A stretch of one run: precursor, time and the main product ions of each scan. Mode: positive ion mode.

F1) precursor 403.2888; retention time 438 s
385.212:100 367.248:63 355.240:30 383.231:30 386.261:23 349.197:18 241.136:17 384.247:13 368.252:12 255.141:10 257.151:9 369.043:9 291.269:8 327.212:8 373.293:8 339.195:7 253.128:7 337.205:7 309.293:7 350.316:7 259.074:7 357.226:7

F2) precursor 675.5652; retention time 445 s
631.347:100 657.351:90 632.311:33 658.347:32 585.358:27 613.397:16 629.420:15 647.366:15 639.377:10 586.357:9 633.325:8 528.377:6 604.389:6 648.341:6 603.349:5 659.341:5 614.358:4 630.438:4 587.402:4 640.286:4 500.302:3 534.257:3

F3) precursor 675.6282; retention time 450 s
631.322:100 657.347:92 632.335:41 658.339:32 585.338:24 647.367:20 629.375:18 613.362:17 659.333:11 603.351:10 630.353:8 639.373:8 614.270:7 633.346:6 586.342:6 500.283:6 640.397:6 415.282:6 648.347:6 528.233:5 604.457:3 587.356:3

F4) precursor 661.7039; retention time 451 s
617.302:100 618.271:34 643.329:21 619.318:9 644.323:8 557.297:7 571.347:6 558.317:5 585.351:5 601.267:5 599.358:5 633.320:4 589.322:4 611.265:3 625.331:3 615.365:3 586.229:3 629.293:2 590.341:2 602.299:2 514.433:2

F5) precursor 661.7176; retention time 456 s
617.282:100 629.276:45 643.336:44 618.340:33 585.269:18 601.310:17 644.280:17 630.213:11 611.312:10 557.287:10 586.284:10 633.345:9 615.369:7 571.377:7 599.311:6 619.259:6 645.282:6 589.398:6 634.398:4 572.326:4 630.376:4 612.279:3

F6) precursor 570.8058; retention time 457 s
509.315:100 510.284:29 552.980:19 535.015:19 553.993:7 353.169:7 538.997:7 511.286:6 536.000:5 540.014:4 555.050:3 355.092:2

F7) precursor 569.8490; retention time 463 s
509.298:100 510.279:28 552.970:20 353.184:12 539.001:12 539.983:9 534.996:6 554.032:5 511.254:4 540.993:3 525.040:2 543.076:2

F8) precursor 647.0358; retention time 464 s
603.266:100 629.294:82 617.366:46 604.326:34 630.318:31 627.337:30 557.323:28 585.283:23 599.337:21 601.280:21 628.333:16 618.376:15 631.289:14 500.289:13 619.288:13 645.340:13 575.346:11 611.318:10 600.344:9 504.303:8 528.383:8 514.317:7

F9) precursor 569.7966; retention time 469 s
509.287:100 553.017:79 535.036:50 539.012:49 540.013:49 554.012:32 510.261:20 541.047:15 543.005:14 353.189:12 536.017:10 525.008:7 511.326:7 537.014:4 554.911:3 525.981:3 544.077:2 510.963:2 555.930:2 552.223:2

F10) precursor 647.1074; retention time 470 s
603.321:100 629.280:82 617.356:47 604.284:35 630.306:30 601.312:24 557.331:22 618.364:20 585.271:20 599.334:19 627.356:16 619.339:16 645.311:14 631.298:12 500.321:12 504.357:12 600.306:11 628.363:11 611.252:10 575.276:10 605.250:9 532.305:8

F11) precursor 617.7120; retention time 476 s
421.184:100 322.143:84 393.201:32 323.119:17 209.064:13 409.255:12 422.236:11 181.102:10 394.293:7 296.056:7 294.174:6 586.977:5 504.125:3 600.959:3 420.506:3 589.249:3 585.053:3 420.255:3 392.868:3 210.136:3 277.078:3 421.817:2

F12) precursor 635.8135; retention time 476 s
617.348:100 618.277:34 619.295:13 421.309:6 602.979:6 422.239:4

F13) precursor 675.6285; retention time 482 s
631.328:100 657.342:71 632.325:36 658.333:33 585.342:23 613.270:15 629.337:13 603.377:13 647.335:13 521.213:12 639.341:10 528.337:9 520.256:8 630.328:7 659.306:7 586.250:7 633.341:6 648.422:5 640.298:4 534.335:4 443.358:3 415.330:3

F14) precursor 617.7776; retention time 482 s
421.216:100 322.163:77 393.196:45 587.023:24 534.298:19 323.137:12 409.293:11 506.222:10 294.057:10 209.093:9 422.110:9 296.048:8 554.934:7 585.950:7 181.065:7 591.395:7 573.015:6 601.364:6 584.958:6 422.300:5 600.891:5 574.996:5

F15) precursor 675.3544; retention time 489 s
631.322:100 657.342:65 658.341:28 632.300:26 585.322:22 647.343:17 613.316:16 629.370:14 639.357:8 603.297:7 528.403:6 611.397:6 640.368:5 586.303:5 614.348:5 648.258:5 659.265:5 630.428:4 633.304:4 604.434:4 415.213:4 535.294:3

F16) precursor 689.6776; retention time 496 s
645.335:100 671.334:59 646.343:36 672.332:35 657.026:14 670.318:14 643.452:13 661.365:13 647.277:12 673.385:11 653.320:11 599.416:11 657.283:11 613.294:10 571.017:10 656.021:9 618.364:8 624.902:8 629.372:7 628.970:7 617.296:7 654.416:6

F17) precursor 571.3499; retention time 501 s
556.016:100 557.000:34 511.017:27 539.003:18 540.998:11 511.995:10 558.001:8 540.030:6 513.066:3 496.981:2 524.960:2

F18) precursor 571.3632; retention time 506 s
555.994:100 556.985:33 511.020:23 538.974:19 557.999:8 511.987:8 541.002:6 540.039:4 513.045:2

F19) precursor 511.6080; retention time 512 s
494.243:100 214.077:65 495.222:23 483.078:20 232.114:14 493.245:14 215.018:12 465.007:11 483.973:7 400.233:6 318.950:5 456.114:4 383.255:4 496.236:4 503.470:4 477.280:3 466.008:3 285.005:3 439.083:3 400.929:3 479.253:3 339.095:2

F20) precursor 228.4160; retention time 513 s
209.039:100 167.177:58 209.928:42 183.151:36 155.145:33 197.022:32 182.939:29 180.996:25 184.019:15 181.143:10

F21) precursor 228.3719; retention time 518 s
209.029:100 167.100:77 151.178:49 191.060:35 207.877:32 127.147:25 173.178:23 211.021:19 183.041:17 143.051:15 198.147:14 134.964:14 191.174:13 108.990:10 184.053:10 217.991:9 115.967:7

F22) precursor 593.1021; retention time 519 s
574.256:100 232.100:89 233.168:62 360.255:58 573.296:41 575.274:35 562.012:33 214.109:30 563.961:26 562.993:25 445.283:24 565.035:16 361.231:16 342.224:12 546.979:11 215.090:11 234.206:10 332.217:10 577.934:8 576.286:8 453.182:7 446.266:6

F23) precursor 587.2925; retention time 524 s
331.001:100 554.975:93 526.999:46 555.965:27 528.006:22 331.999:19 302.992:16 542.344:10 570.209:10 459.283:8 556.979:7 285.045:5 522.976:4 543.282:4 313.992:4 303.978:4 570.980:3 328.218:3 441.264:3 559.021:3 569.003:2 511.030:2

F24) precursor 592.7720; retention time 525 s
574.272:100 561.996:90 360.250:66 232.096:65 573.280:51 577.971:48 233.146:44 565.052:35 562.896:34 575.282:26 564.029:23 566.025:23 560.957:19 546.965:18 214.057:16 578.926:16 445.209:15 547.169:14 574.971:13 559.096:13 558.177:13 332.208:12

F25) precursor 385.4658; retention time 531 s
367.206:100 368.239:25 349.230:20 355.249:16 241.134:13 253.151:12 255.183:11 273.206:10 223.143:8 271.178:8 225.109:8 309.210:7 259.109:7 331.229:6 243.149:6 201.130:6 159.121:5 327.221:5 321.275:5 211.147:5 350.211:5 267.146:5

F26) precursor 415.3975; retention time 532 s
119.075:100 397.215:35 295.080:32 236.147:20 278.062:18 338.209:18 197.116:16 296.095:14 398.405:14 354.303:14 399.272:13 277.016:13 318.939:12 344.053:11 318.178:11 247.016:11 215.172:10 257.085:9 320.053:8 119.969:8 383.053:8 265.147:7

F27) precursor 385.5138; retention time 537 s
367.267:100 368.250:28 355.259:15 255.154:13 259.131:13 273.141:10 349.147:10 253.076:10 241.124:10 201.185:8 257.129:8 223.161:7 225.198:7 337.252:7 307.171:7 239.155:7 295.158:7 275.171:6 309.178:6 265.132:5 227.170:5 283.203:5

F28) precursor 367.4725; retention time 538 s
349.196:100 241.118:27 253.079:25 275.166:23 350.198:22 239.094:22 223.144:20 309.171:17 293.148:16 259.132:15 331.236:14 225.088:13 295.135:13 187.139:12 291.142:12 321.197:11 257.221:11 255.111:11 157.008:11 249.175:10 237.212:10 339.170:10

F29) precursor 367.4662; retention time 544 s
349.187:100 253.145:29 350.197:27 241.141:27 223.092:26 293.207:21 309.147:20 235.149:17 239.097:17 311.143:16 275.159:16 291.166:16 257.127:16 251.153:15 339.204:14 259.169:14 337.247:14 225.114:13 323.240:13 331.181:13 255.100:13 265.188:13

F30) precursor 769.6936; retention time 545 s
581.260:100 367.198:97 629.206:71 751.457:67 437.144:55 611.210:49 749.350:43 385.253:39 721.252:33 349.269:29 353.167:28 733.455:24 457.063:22 752.395:22 750.273:21 751.138:19 630.162:19 628.166:19 627.154:18 368.255:18 722.290:18 383.169:17

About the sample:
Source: Fungi
MS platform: amaZon X
Preparation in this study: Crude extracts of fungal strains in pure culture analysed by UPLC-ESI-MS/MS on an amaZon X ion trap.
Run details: material: crude extract of pure fungal culture; setting: root endosphere isolate; method: UPLC-ESI-MS/MS, amaZon X
Project: Metabolomics-based chemotaxonomy of root endophytic fungi - UPLC-ESI-MS/MS dataset
Tags: Endophytes, Fungi
